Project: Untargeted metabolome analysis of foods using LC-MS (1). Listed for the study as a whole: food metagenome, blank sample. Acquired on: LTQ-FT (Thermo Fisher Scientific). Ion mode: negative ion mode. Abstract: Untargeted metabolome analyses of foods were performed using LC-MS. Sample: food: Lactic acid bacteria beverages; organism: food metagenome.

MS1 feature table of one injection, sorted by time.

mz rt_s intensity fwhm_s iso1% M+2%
352.854 306 6.9e3 11 - -
190.928 306 4.5e3 11 - -
892.932 480 4.5e3 31 98 -
915.935 480 3.6e3 31 101 -
730.878 484 1.2e4 27 65 -
811.905 484 1.1e4 27 75 -
834.908 484 4.5e3 27 82 -
1184.667 487 7.5e3 27 55 18
1346.720 487 5.3e3 27 69 22
1300.715 487 4.8e3 27 64 23
753.882 491 4.1e3 31 71 -
1462.769 491 4.1e3 27 68 30
1209.613 495 7.8e3 30 62 25
1047.560 499 6.1e3 34 51 15
885.506 499 4.8e3 30 44 13
849.424 506 3.7e3 27 35 10
615.312 533 9.5e3 34 28 5
780.437 540 6.0e3 19 39 7
348.941 553 9.0e3 34 - -
432.893 553 8.2e3 20 - -
450.845 553 5.9e3 18 - -
420.892 556 2.3e4 10 - -
580.803 556 8.1e3 25 - -
551.800 556 5.0e3 18 - -
286.957 556 3.8e3 18 - -
608.857 557 1.8e4 46 - -
478.899 557 1.7e4 23 - -
592.879 557 1.6e4 33 - -
562.851 557 1.1e4 58 - -
424.943 557 4.9e3 8 - -
676.831 560 1.4e4 43 - -
613.797 560 9.2e3 6 - -
462.921 560 9.0e3 35 - -
416.915 560 8.2e3 35 - -
681.758 562 6.6e3 28 - -
576.901 562 4.8e3 22 - -
451.863 562 4.5e3 23 - -
665.780 562 4.3e3 13 - -
868.774 562 4.0e3 17 - -
502.199 562 3.6e3 13 - -
